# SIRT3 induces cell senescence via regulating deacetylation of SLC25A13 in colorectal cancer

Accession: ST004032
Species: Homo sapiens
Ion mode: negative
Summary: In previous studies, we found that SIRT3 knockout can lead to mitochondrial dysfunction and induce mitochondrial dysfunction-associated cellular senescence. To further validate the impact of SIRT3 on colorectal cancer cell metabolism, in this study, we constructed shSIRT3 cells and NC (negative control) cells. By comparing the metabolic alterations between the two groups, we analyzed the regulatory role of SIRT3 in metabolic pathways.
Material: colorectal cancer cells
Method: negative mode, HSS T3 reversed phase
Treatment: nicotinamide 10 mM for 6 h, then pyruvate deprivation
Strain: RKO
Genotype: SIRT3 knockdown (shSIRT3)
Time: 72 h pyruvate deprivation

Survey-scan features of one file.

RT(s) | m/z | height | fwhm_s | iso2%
96 | 302.0303 | 2.3e5 | 11 | -
96 | 118.9967 | 2.2e5 | 5 | -
97 | 89.0196 | 2.2e6 | 7 | -
97 | 179.0544 | 8.6e5 | 14 | -
97 | 223.9166 | 8.6e5 | 21 | -
97 | 148.0419 | 7.1e5 | 7 | -
97 | 146.9641 | 3.9e5 | 22 | -
97 | 239.9115 | 3.9e5 | 19 | -
97 | 364.0806 | 2.7e5 | 21 | -
97 | 374.0679 | 1.9e5 | 11 | -
98 | 158.0441 | 1.3e6 | 8 | -
98 | 116.9266 | 8.2e5 | 53 | -
98 | 157.0488 | 3.1e5 | 10 | -
98 | 232.9693 | 2.8e5 | 16 | -
98 | 394.9629 | 2.2e5 | 21 | -
98 | 147.9846 | 2.0e5 | 10 | -
98 | 397.9557 | 2.0e5 | 12 | -
99 | 127.0130 | 1.7e6 | 25 | -
99 | 187.0402 | 1.5e6 | 13 | -
99 | 122.0228 | 1.3e6 | 67 | -
99 | 186.0439 | 4.6e5 | 10 | -
99 | 256.0580 | 3.5e5 | 8 | -
99 | 449.0180 | 3.0e5 | 17 | -
99 | 384.0231 | 2.9e5 | 7 | -
99 | 310.8810 | 2.8e5 | 6 | -
99 | 75.0069 | 2.3e5 | 10 | -
99 | 568.9631 | 2.2e5 | 10 | -
99 | 306.9346 | 2.2e5 | 9 | -
100 | 232.9741 | 2.1e6 | 15 | -
100 | 89.0494 | 1.7e6 | 6 | -
100 | 88.9946 | 1.4e6 | 7 | -
100 | 233.9455 | 1.1e6 | 22 | -
100 | 170.0222 | 6.4e5 | 7 | -
100 | 224.0775 | 6.0e5 | 7 | -
100 | 326.9623 | 4.7e5 | 13 | -
100 | 197.0414 | 4.1e5 | 7 | -
100 | 277.9830 | 3.3e5 | 6 | -
100 | 442.9857 | 3.3e5 | 17 | -
100 | 99.9239 | 3.2e5 | 5 | -
100 | 236.9699 | 2.5e5 | 16 | -
100 | 210.0426 | 2.4e5 | 4 | -
100 | 325.0061 | 2.4e5 | 4 | -
100 | 248.0390 | 2.2e5 | 6 | -
100 | 363.0334 | 2.1e5 | 8 | -
101 | 227.9717 | 1.0e6 | 17 | -
101 | 229.9510 | 8.5e5 | 21 | -
101 | 187.1071 | 5.8e5 | 10 | -
101 | 243.9667 | 5.8e5 | 5 | -
101 | 295.9922 | 5.8e5 | 8 | -
101 | 283.9441 | 4.5e5 | 13 | -
101 | 275.9131 | 4.5e5 | 11 | -
101 | 229.9708 | 4.3e5 | 15 | -
101 | 275.9869 | 3.8e5 | 17 | -
101 | 404.9969 | 3.4e5 | 7 | -
101 | 407.9841 | 3.1e5 | 10 | -
101 | 152.0445 | 2.9e5 | 11 | -
101 | 506.1196 | 2.6e5 | 8 | -
102 | 262.0546 | 1.9e6 | 11 | -
102 | 207.9992 | 1.7e6 | 11 | -
102 | 332.1085 | 1.3e6 | 10 | -
102 | 335.1081 | 9.7e5 | 11 | -
102 | 150.0466 | 7.1e5 | 9 | -
102 | 107.0344 | 7.0e5 | 11 | -
102 | 328.9605 | 5.4e5 | 9 | -
102 | 306.0937 | 5.4e5 | 25 | -
102 | 201.0499 | 5.0e5 | 11 | -
102 | 241.0696 | 4.1e5 | 9 | -
102 | 269.9999 | 4.0e5 | 9 | -
102 | 144.9575 | 3.8e5 | 18 | -
102 | 320.0130 | 3.7e5 | 9 | -
102 | 444.0325 | 3.5e5 | 7 | -
102 | 150.0998 | 3.0e5 | 9 | -
102 | 209.8933 | 2.6e5 | 11 | -
102 | 292.9843 | 2.5e5 | 10 | -
102 | 98.9539 | 2.3e5 | 6 | -
103 | 129.0174 | 1.0e6 | 21 | -
103 | 330.0418 | 7.5e5 | 14 | -
103 | 779.1024 | 7.3e5 | 16 | -
103 | 465.9697 | 4.9e5 | 10 | -
103 | 435.0402 | 4.6e5 | 14 | -
103 | 234.9133 | 4.0e5 | 8 | -
103 | 280.9800 | 3.7e5 | 5 | -
103 | 243.9761 | 3.1e5 | 5 | -
103 | 363.0528 | 3.0e5 | 7 | -
103 | 108.0183 | 2.8e5 | 11 | -
103 | 277.9105 | 2.0e5 | 7 | -
104 | 151.0373 | 2.2e6 | 10 | -
104 | 479.1059 | 2.1e6 | 16 | -
104 | 188.9475 | 1.7e6 | 19 | -
104 | 248.0176 | 1.3e6 | 9 | -
104 | 155.0080 | 9.9e5 | 14 | -
104 | 166.0353 | 7.8e5 | 10 | -
104 | 149.0324 | 7.5e5 | 15 | -
104 | 209.9962 | 7.2e5 | 11 | -
104 | 336.9912 | 6.0e5 | 12 | -
104 | 323.0713 | 5.8e5 | 10 | -
104 | 123.0069 | 5.4e5 | 512 | -
104 | 293.9921 | 5.1e5 | 13 | -
104 | 337.9992 | 4.2e5 | 6 | -
104 | 339.9980 | 3.6e5 | 7 | -
